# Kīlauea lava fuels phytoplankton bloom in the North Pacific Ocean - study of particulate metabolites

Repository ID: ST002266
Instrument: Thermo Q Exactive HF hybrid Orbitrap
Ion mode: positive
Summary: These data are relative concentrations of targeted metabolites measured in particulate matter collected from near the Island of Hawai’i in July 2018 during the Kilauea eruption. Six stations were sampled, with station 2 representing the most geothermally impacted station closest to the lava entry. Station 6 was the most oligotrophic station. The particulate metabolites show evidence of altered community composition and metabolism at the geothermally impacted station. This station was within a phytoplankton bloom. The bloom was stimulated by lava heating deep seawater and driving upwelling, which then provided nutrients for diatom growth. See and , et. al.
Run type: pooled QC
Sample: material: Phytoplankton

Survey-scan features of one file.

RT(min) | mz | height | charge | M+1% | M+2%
1.09 | 110.5219 | 1.4e5 | - | - | -
1.09 | 144.1383 | 1.1e5 | - | - | -
1.10 | 284.0990 | 7.4e5 | 1 | 11 | -
1.10 | 289.0842 | 3.3e5 | - | - | -
1.10 | 186.0387 | 3.1e5 | - | - | -
1.10 | 306.0810 | 2.0e5 | - | - | -
1.10 | 311.0662 | 1.1e5 | - | - | -
1.10 | 217.1546 | 9.9e4 | - | - | -
1.10 | 263.1497 | 8.5e4 | - | - | -
1.10 | 112.0509 | 7.6e4 | - | - | -
1.10 | 260.9561 | 4.3e4 | - | - | -
1.10 | 246.1449 | 9.9e4 | - | - | -
1.10 | 99.0141 | 7.7e4 | - | - | -
1.10 | 144.0656 | 6.4e4 | - | - | -
1.10 | 281.9200 | 5.3e4 | - | - | -
1.10 | 319.8794 | 4.7e4 | - | - | -
1.10 | 293.9614 | 4.3e4 | - | - | -
1.11 | 120.0238 | 8.7e5 | - | - | -
1.11 | 294.1814 | 1.1e5 | - | - | -
1.11 | 213.1849 | 6.3e4 | - | - | -
1.11 | 253.1183 | 5.3e4 | - | - | -
1.11 | 142.9963 | 4.9e4 | - | - | -
1.11 | 241.1046 | 1.2e5 | - | - | -
1.11 | 180.5744 | 8.0e4 | - | - | -
1.11 | 276.1079 | 6.6e4 | - | - | -
1.11 | 158.1540 | 4.4e4 | - | - | -
1.11 | 142.0098 | 4.3e4 | - | - | -
1.12 | 127.1249 | 2.6e5 | - | - | -
1.12 | 173.1303 | 2.6e5 | - | - | -
1.12 | 110.5220 | 1.3e5 | - | - | -
1.12 | 109.0923 | 6.4e4 | - | - | -
1.12 | 262.9126 | 6.1e4 | - | - | -
1.12 | 95.5460 | 4.5e4 | - | - | -
1.12 | 276.9334 | 4.3e4 | - | - | -
1.13 | 94.5465 | 3.6e5 | - | - | -
1.13 | 297.8976 | 5.6e4 | - | - | -
1.13 | 218.1750 | 5.5e4 | - | - | -
1.13 | 183.1379 | 5.3e4 | - | - | -
1.13 | 129.0547 | 5.2e4 | - | - | -
1.13 | 181.0859 | 4.6e4 | - | - | -
1.13 | 103.0547 | 4.6e5 | - | - | -
1.13 | 206.1388 | 2.4e5 | - | - | -
1.13 | 189.1234 | 2.0e5 | - | - | -
1.13 | 137.0962 | 1.3e5 | - | - | -
1.13 | 228.1207 | 8.4e4 | - | - | -
1.13 | 107.0495 | 8.4e4 | - | - | -
1.13 | 210.0502 | 8.0e4 | - | - | -
1.14 | 109.0652 | 9.2e4 | - | - | -
1.14 | 160.0225 | 7.5e4 | - | - | -
1.14 | 106.0655 | 7.3e4 | - | - | -
1.14 | 187.1441 | 5.3e4 | - | - | -
1.14 | 214.0641 | 4.9e4 | - | - | -
1.14 | 101.0714 | 4.6e4 | - | - | -
1.14 | 247.1290 | 4.4e4 | - | - | -
1.15 | 120.0238 | 8.9e5 | - | - | -
1.15 | 92.5228 | 6.6e4 | - | - | -
1.15 | 239.9168 | 5.7e4 | - | - | -
1.15 | 230.0594 | 3.5e5 | - | - | -
1.15 | 147.0805 | 9.4e4 | - | - | -
1.15 | 112.0760 | 5.4e4 | - | - | -
1.15 | 167.1431 | 5.2e4 | - | - | -
1.15 | 200.1281 | 5.1e4 | - | - | -
1.15 | 220.1180 | 4.8e4 | - | - | -
1.16 | 223.0941 | 4.2e5 | 1 | 13 | -
1.16 | 119.0858 | 1.9e5 | - | - | -
1.16 | 260.1606 | 1.7e5 | - | - | -
1.16 | 216.0963 | 1.3e5 | - | - | -
1.16 | 181.0260 | 9.1e4 | - | - | -
1.16 | 237.9196 | 6.1e4 | - | - | -
1.16 | 96.9222 | 5.4e4 | - | - | -
1.16 | 183.1016 | 3.1e5 | - | - | -
1.16 | 162.0775 | 1.4e5 | - | - | -
1.16 | 156.9661 | 9.3e4 | - | - | -
1.16 | 181.1223 | 8.0e4 | - | - | -
1.16 | 140.5337 | 4.8e4 | - | - | -
1.16 | 161.0961 | 4.8e4 | - | - | -
1.16 | 178.9907 | 4.4e4 | - | - | -
1.16 | 263.9260 | 3.9e4 | - | - | -
1.17 | 136.0618 | 4.4e5 | - | - | -
1.17 | 165.0910 | 2.5e5 | - | - | -
1.17 | 157.0859 | 1.5e5 | - | - | -
1.17 | 307.1264 | 7.9e4 | - | - | -
1.17 | 181.0835 | 5.1e4 | - | - | -
1.17 | 235.1693 | 4.8e4 | - | - | -
1.17 | 246.1701 | 1.7e5 | - | - | -
1.17 | 151.0754 | 7.0e4 | - | - | -
1.17 | 156.0141 | 4.7e4 | - | - | -
1.18 | 203.1391 | 2.3e5 | - | - | -
1.18 | 94.5471 | 1.6e5 | - | - | -
1.18 | 171.1016 | 9.7e4 | - | - | -
1.18 | 170.9577 | 9.0e4 | - | - | -
1.18 | 200.1645 | 6.6e4 | - | - | -
1.18 | 299.9305 | 5.4e4 | - | - | -
1.18 | 180.5745 | 5.3e4 | - | - | -
1.18 | 369.0505 | 4.8e4 | - | - | -
1.18 | 233.1496 | 1.1e5 | - | - | -
1.18 | 98.0969 | 4.8e4 | - | - | -
1.18 | 382.8374 | 4.6e4 | - | - | -
1.18 | 245.0955 | 4.1e4 | - | - | -
1.18 | 222.0083 | 4.0e4 | - | - | -
1.18 | 196.0168 | 3.9e4 | - | - | -
1.19 | 148.9771 | 4.5e5 | - | - | -
1.19 | 313.1758 | 1.9e5 | - | - | -
1.19 | 99.0141 | 8.7e4 | - | - | -
1.19 | 187.0941 | 7.9e4 | - | - | -
1.19 | 166.9432 | 6.2e4 | - | - | -
1.19 | 162.0149 | 4.6e4 | - | - | -
1.19 | 97.0401 | 3.9e4 | - | - | -
1.20 | 216.0956 | 1.3e5 | - | - | -
1.20 | 220.0508 | 6.2e4 | - | - | -
1.20 | 97.0081 | 6.1e4 | - | - | -
1.20 | 141.9835 | 5.9e4 | - | - | -
1.20 | 238.0674 | 5.2e4 | - | - | -
1.20 | 116.1437 | 4.1e4 | - | - | -
1.20 | 130.9666 | 2.7e5 | - | - | -
1.20 | 131.9299 | 1.5e5 | - | - | -
1.20 | 237.0750 | 1.2e5 | - | - | -
1.20 | 160.0224 | 7.0e4 | - | - | -
1.20 | 210.9058 | 5.1e4 | - | - | -
1.20 | 125.9612 | 4.8e4 | - | - | -
1.21 | 94.5465 | 2.8e5 | - | - | -
1.21 | 119.0606 | 1.7e5 | - | - | -
1.21 | 145.0001 | 8.9e4 | - | - | -
1.21 | 181.0972 | 6.5e4 | - | - | -
1.21 | 169.5637 | 5.3e4 | - | - | -
1.21 | 97.0289 | 5.3e4 | - | - | -
1.21 | 142.9964 | 5.2e4 | - | - | -
1.21 | 107.9508 | 4.4e4 | - | - | -
1.21 | 114.4977 | 4.2e4 | - | - | -
1.21 | 180.1594 | 1.4e5 | - | - | -
1.21 | 114.9718 | 1.4e5 | - | - | -
1.21 | 123.0807 | 1.2e5 | - | - | -
1.21 | 117.0913 | 1.2e5 | - | - | -
1.21 | 152.1281 | 8.5e4 | - | - | -
1.21 | 156.1020 | 8.5e4 | - | - | -
1.21 | 99.0141 | 7.8e4 | - | - | -
1.21 | 183.9885 | 7.7e4 | - | - | -
1.21 | 239.0335 | 5.4e4 | - | - | -
1.21 | 146.1540 | 5.0e4 | - | - | -
1.21 | 98.9846 | 4.3e4 | - | - | -
1.22 | 153.0547 | 5.7e4 | - | - | -
1.22 | 195.1016 | 5.6e4 | - | - | -
1.22 | 269.1134 | 5.3e4 | - | - | -
1.22 | 194.1227 | 3.9e4 | - | - | -
1.23 | 110.5220 | 1.1e5 | - | - | -
1.23 | 322.1875 | 1.1e5 | - | - | -
1.23 | 137.0459 | 7.7e5 | 1 | 7 | -
1.23 | 149.9404 | 2.7e5 | - | - | -
1.23 | 297.1922 | 1.3e5 | - | - | -
1.23 | 275.0752 | 7.4e4 | - | - | -
1.23 | 311.2078 | 5.0e4 | - | - | -
1.23 | 179.0637 | 4.3e4 | - | - | -
1.24 | 219.0474 | 4.5e5 | - | - | -
1.24 | 90.9482 | 1.1e5 | - | - | -
1.24 | 160.0227 | 6.2e4 | - | - | -
1.24 | 133.9269 | 5.8e4 | - | - | -
1.24 | 252.0456 | 5.7e4 | - | - | -
1.24 | 140.5337 | 4.8e4 | - | - | -
1.24 | 257.8887 | 4.6e4 | - | - | -
1.24 | 174.1125 | 4.2e4 | - | - | -
1.24 | 176.9719 | 4.6e5 | - | - | -
1.24 | 135.1169 | 6.8e4 | - | - | -
1.24 | 180.5745 | 5.5e4 | - | - | -
1.24 | 161.0961 | 5.3e4 | - | - | -
1.24 | 118.9915 | 3.9e4 | - | - | -
1.25 | 213.9694 | 6.9e4 | - | - | -
1.25 | 195.9588 | 1.3e5 | - | - | -
1.25 | 260.1509 | 4.0e4 | - | - | -
1.25 | 316.0528 | 3.9e4 | - | - | -
1.26 | 155.1067 | 1.4e5 | - | - | -
1.26 | 313.2235 | 1.3e5 | - | - | -
1.26 | 239.1027 | 6.5e4 | - | - | -
1.26 | 179.1067 | 4.0e4 | - | - | -
1.27 | 296.6057 | 1.2e5 | - | - | -
1.27 | 167.0697 | 6.2e4 | - | - | -
1.27 | 149.0450 | 4.1e4 | - | - | -
1.27 | 183.9881 | 7.2e4 | - | - | -
1.27 | 160.0227 | 6.2e4 | - | - | -
1.27 | 359.2290 | 4.5e4 | - | - | -
1.28 | 261.1445 | 3.6e5 | 1 | 12 | -
1.28 | 301.1151 | 3.4e5 | - | - | -
1.28 | 122.0602 | 2.6e5 | - | - | -
1.28 | 165.0911 | 2.0e5 | - | - | -
1.28 | 185.1173 | 7.2e4 | - | - | -
1.28 | 130.0864 | 5.1e4 | - | - | -
1.28 | 162.0913 | 4.2e4 | - | - | -
1.28 | 281.9200 | 4.0e4 | - | - | -
1.28 | 183.1016 | 2.5e5 | - | - | -
1.28 | 228.6627 | 5.6e4 | - | - | -
1.29 | 216.0946 | 1.3e5 | - | - | -
1.29 | 107.0495 | 4.6e4 | - | - | -
1.29 | 227.2007 | 4.3e4 | - | - | -
1.29 | 118.9915 | 4.3e4 | - | - | -
1.29 | 128.0708 | 4.0e4 | - | - | -
1.29 | 110.5220 | 1.2e5 | - | - | -
1.30 | 143.1067 | 2.7e5 | - | - | -
1.30 | 271.2017 | 4.6e4 | - | - | -
1.30 | 388.2192 | 4.0e4 | - | - | -
1.30 | 159.9645 | 3.9e4 | - | - | -
1.30 | 151.9374 | 9.1e4 | - | - | -
1.31 | 284.2069 | 6.8e5 | 1 | 12 | -
1.31 | 99.0141 | 8.8e4 | - | - | -
1.31 | 277.1049 | 6.6e4 | - | - | -
1.31 | 180.5743 | 5.7e4 | - | - | -
1.31 | 135.0442 | 5.6e4 | - | - | -
1.31 | 249.9456 | 4.5e4 | - | - | -
1.31 | 263.9260 | 4.3e4 | - | - | -
1.31 | 198.8622 | 4.7e4 | - | - | -
1.32 | 253.1184 | 8.3e4 | - | - | -
1.33 | 122.0603 | 2.5e5 | - | - | -
1.33 | 201.1098 | 2.3e5 | - | - | -
1.33 | 253.1481 | 1.4e5 | - | - | -
1.33 | 152.0567 | 7.1e5 | - | - | -
1.33 | 290.0860 | 6.1e4 | - | - | -
1.33 | 180.5744 | 5.7e4 | - | - | -
1.33 | 173.9595 | 4.7e4 | - | - | -
1.33 | 159.9634 | 4.4e4 | - | - | -
1.34 | 194.1289 | 4.4e5 | 1 | 10 | -
1.34 | 275.1102 | 2.8e5 | - | - | -
1.34 | 268.1041 | 2.2e5 | - | - | -
1.34 | 178.1227 | 2.0e5 | - | - | -
1.34 | 253.1282 | 1.1e5 | - | - | -
1.34 | 223.1077 | 8.0e4 | - | - | -
1.34 | 213.1961 | 6.7e4 | - | - | -
1.34 | 298.1861 | 6.7e4 | - | - | -
1.34 | 141.9835 | 5.8e4 | - | - | -
1.34 | 231.1203 | 4.6e4 | - | - | -
1.34 | 191.9267 | 4.4e4 | - | - | -
1.34 | 110.5220 | 1.6e5 | - | - | -
1.34 | 270.1549 | 1.1e5 | - | - | -
1.34 | 316.1968 | 8.3e4 | - | - | -
1.34 | 321.1521 | 7.1e4 | - | - | -
1.34 | 310.1399 | 6.7e4 | - | - | -
1.35 | 283.1291 | 5.2e4 | - | - | -
1.35 | 160.0969 | 4.1e4 | - | - | -
1.35 | 116.0167 | 6.5e4 | - | - | -
1.35 | 284.0990 | 4.7e4 | - | - | -
1.36 | 146.9614 | 1.2e5 | - | - | -
1.36 | 99.0139 | 8.6e4 | - | - | -
1.36 | 150.0852 | 2.3e5 | - | - | -
1.36 | 232.1545 | 1.5e5 | - | - | -
1.36 | 234.0675 | 1.1e5 | - | - | -
1.36 | 125.0712 | 5.4e4 | - | - | -
1.36 | 141.0546 | 5.0e4 | - | - | -
1.37 | 127.0504 | 1.5e5 | - | - | -
1.37 | 129.9792 | 1.4e5 | - | - | -
1.37 | 265.0796 | 6.2e4 | - | - | -
1.37 | 167.0702 | 5.2e4 | - | - | -
1.37 | 178.0863 | 3.1e5 | - | - | -
1.37 | 141.9835 | 7.1e4 | - | - | -
1.37 | 210.0612 | 5.1e4 | - | - | -
1.37 | 282.1198 | 4.1e4 | - | - | -
1.38 | 208.1333 | 1.2e5 | - | - | -
1.38 | 271.2017 | 7.0e4 | - | - | -
1.38 | 173.9592 | 4.3e4 | - | - | -
1.38 | 239.9167 | 4.2e4 | - | - | -
1.39 | 275.8889 | 6.9e4 | - | - | -
1.40 | 94.5461 | 2.6e5 | - | - | -
1.40 | 237.1233 | 6.8e4 | - | - | -
1.40 | 137.0458 | 4.6e4 | - | - | -
1.40 | 173.9592 | 4.3e4 | - | - | -
1.40 | 157.0285 | 4.0e4 | - | - | -
1.40 | 239.0335 | 3.9e4 | - | - | -
1.40 | 193.0836 | 3.8e4 | - | - | -
1.40 | 183.9885 | 8.1e4 | - | - | -
1.40 | 105.0703 | 6.7e4 | - | - | -
1.40 | 211.0617 | 5.2e4 | - | - | -
1.40 | 127.0392 | 4.5e4 | - | - | -
1.41 | 167.5485 | 4.1e4 | - | - | -
1.41 | 160.0228 | 7.7e4 | - | - | -
1.42 | 345.2021 | 4.7e4 | - | - | -
1.42 | 226.0386 | 4.7e4 | - | - | -
1.42 | 178.0724 | 1.2e5 | - | - | -
1.42 | 117.1025 | 1.2e5 | - | - | -
1.42 | 311.1238 | 8.1e4 | - | - | -
1.42 | 99.0139 | 7.8e4 | - | - | -
1.42 | 141.9835 | 7.2e4 | - | - | -
1.42 | 95.5460 | 4.8e4 | - | - | -
1.43 | 359.1814 | 4.6e4 | - | - | -
1.43 | 123.0555 | 3.9e4 | - | - | -
1.43 | 166.0863 | 3.9e4 | - | - | -
1.43 | 141.0545 | 4.5e4 | - | - | -
1.44 | 311.2078 | 9.5e4 | - | - | -
1.44 | 153.1022 | 6.2e4 | - | - | -
1.44 | 181.0859 | 4.3e4 | - | - | -
1.45 | 180.5746 | 6.8e4 | - | - | -
1.45 | 276.9334 | 3.9e4 | - | - | -
1.45 | 216.0962 | 1.3e5 | - | - | -
1.46 | 124.0871 | 1.2e5 | - | - | -
1.47 | 247.1667 | 4.7e5 | 1 | 12 | -
1.47 | 110.5220 | 1.7e5 | - | - | -
1.47 | 98.0969 | 4.5e4 | - | - | -
1.47 | 174.1125 | 4.1e4 | - | - | -
1.47 | 226.1438 | 1.8e5 | - | - | -
1.47 | 246.0366 | 1.7e5 | - | - | -
1.47 | 173.9576 | 4.6e4 | - | - | -
1.48 | 230.0594 | 4.1e5 | 1 | 9 | -
1.48 | 157.0860 | 1.4e5 | - | - | -
1.48 | 99.0142 | 8.7e4 | - | - | -
1.48 | 111.0920 | 4.1e4 | - | - | -
1.48 | 143.0274 | 7.1e4 | - | - | -
1.48 | 180.5745 | 4.9e4 | - | - | -
1.48 | 252.0415 | 4.4e4 | - | - | -
1.49 | 403.1210 | 6.8e4 | - | - | -
1.49 | 181.0840 | 5.0e4 | - | - | -
1.49 | 186.9563 | 4.2e5 | - | - | -
1.49 | 228.1052 | 7.0e4 | - | - | -
1.49 | 241.1183 | 7.0e4 | - | - | -
1.49 | 159.9644 | 4.9e4 | - | - | -
1.49 | 142.0863 | 4.9e4 | - | - | -
1.49 | 160.0969 | 4.8e4 | - | - | -
1.49 | 114.4977 | 4.0e4 | - | - | -
1.49 | 137.0268 | 4.0e4 | - | - | -
1.50 | 94.5462 | 2.6e5 | - | - | -
1.50 | 229.1548 | 9.7e4 | - | - | -
1.50 | 200.9912 | 4.5e4 | - | - | -
1.51 | 170.0812 | 8.9e4 | - | - | -
1.52 | 123.0490 | 5.8e4 | - | - | -
1.52 | 248.1316 | 7.2e4 | - | - | -
1.52 | 195.1017 | 5.8e4 | - | - | -
1.53 | 253.1183 | 1.4e5 | - | - | -
1.53 | 181.1274 | 7.3e4 | - | - | -
1.53 | 138.0883 | 7.1e4 | - | - | -
1.53 | 169.1274 | 9.1e4 | - | - | -
1.53 | 180.5745 | 5.6e4 | - | - | -
1.53 | 127.0391 | 5.5e4 | - | - | -
1.53 | 148.5225 | 4.0e4 | - | - | -
1.54 | 168.1211 | 4.3e4 | - | - | -
1.54 | 94.5466 | 2.2e5 | - | - | -
1.54 | 141.9834 | 6.8e4 | - | - | -
1.55 | 286.1280 | 1.1e5 | - | - | -
1.55 | 151.0614 | 4.5e4 | - | - | -
1.55 | 110.5220 | 1.8e5 | - | - | -
1.55 | 223.1077 | 1.3e5 | - | - | -
1.56 | 196.0830 | 5.0e5 | 1 | 7 | -
1.57 | 171.0992 | 3.0e5 | - | - | -
1.57 | 280.1292 | 4.9e4 | - | - | -
1.57 | 99.0141 | 7.8e4 | - | - | -
1.57 | 149.1173 | 6.6e4 | - | - | -
1.57 | 120.0810 | 5.1e4 | - | - | -
1.58 | 141.9834 | 7.0e4 | - | - | -
1.58 | 200.9913 | 4.6e4 | - | - | -
1.58 | 183.9885 | 7.9e4 | - | - | -
1.58 | 111.5222 | 5.1e4 | - | - | -
1.59 | 173.9585 | 4.6e4 | - | - | -
1.59 | 179.0637 | 3.9e4 | - | - | -
1.60 | 216.0953 | 1.3e5 | - | - | -
1.60 | 94.5464 | 2.2e5 | - | - | -
1.60 | 149.0962 | 3.9e4 | - | - | -
1.61 | 110.5220 | 1.6e5 | - | - | -
1.61 | 141.9833 | 7.7e4 | - | - | -
1.61 | 118.1229 | 4.7e4 | - | - | -
1.61 | 168.0099 | 4.2e4 | - | - | -
1.61 | 163.0424 | 9.1e4 | - | - | -
1.61 | 195.1015 | 5.3e4 | - | - | -
1.63 | 231.1704 | 1.9e5 | - | - | -
1.63 | 194.0674 | 8.1e5 | 1 | 6 | -
1.63 | 328.2331 | 3.5e5 | 1 | 14 | -
1.63 | 298.1109 | 5.1e4 | - | - | -
1.63 | 321.1312 | 4.2e4 | - | - | -
1.63 | 224.0118 | 4.1e4 | - | - | -
1.63 | 216.0492 | 4.0e4 | - | - | -
1.64 | 192.8454 | 3.9e4 | - | - | -
1.65 | 143.0108 | 4.5e4 | - | - | -
1.65 | 100.0333 | 3.8e4 | - | - | -
1.65 | 210.0584 | 3.7e5 | - | - | -
1.66 | 360.2229 | 8.1e4 | - | - | -
1.66 | 195.1017 | 5.9e4 | - | - | -
1.66 | 237.1234 | 1.4e5 | - | - | -
1.66 | 294.1449 | 9.4e4 | - | - | -
1.66 | 141.9835 | 7.3e4 | - | - | -
1.67 | 216.0956 | 1.3e5 | - | - | -
1.67 | 99.0141 | 8.2e4 | - | - | -
1.67 | 180.5746 | 5.7e4 | - | - | -
1.68 | 297.1545 | 7.9e4 | - | - | -
1.68 | 234.9471 | 7.3e4 | - | - | -
1.68 | 314.1810 | 2.3e5 | - | - | -
1.68 | 319.1365 | 1.1e5 | - | - | -
1.68 | 265.1486 | 6.8e4 | - | - | -
1.68 | 342.2125 | 5.2e4 | - | - | -
1.68 | 173.9581 | 4.5e4 | - | - | -
1.69 | 167.0696 | 4.5e4 | - | - | -
1.69 | 302.1963 | 1.5e5 | - | - | -
1.69 | 267.1340 | 6.1e4 | - | - | -
1.70 | 213.1097 | 6.3e4 | - | - | -
1.70 | 141.9835 | 8.1e4 | - | - | -
1.70 | 160.0228 | 6.5e4 | - | - | -
1.70 | 98.0141 | 4.2e4 | - | - | -
1.71 | 128.0708 | 7.2e4 | - | - | -
1.71 | 197.1222 | 4.4e4 | - | - | -
1.72 | 196.1160 | 8.8e4 | - | - | -
1.72 | 101.0534 | 4.1e4 | - | - | -
1.72 | 110.5220 | 1.7e5 | - | - | -
1.72 | 195.1098 | 1.1e5 | - | - | -
1.72 | 203.9980 | 4.1e4 | - | - | -
1.73 | 245.1360 | 5.1e4 | - | - | -
1.74 | 103.0507 | 4.3e4 | - | - | -
1.74 | 167.0693 | 4.2e4 | - | - | -
1.74 | 236.9853 | 1.2e5 | - | - | -
1.75 | 429.2712 | 4.6e4 | - | - | -
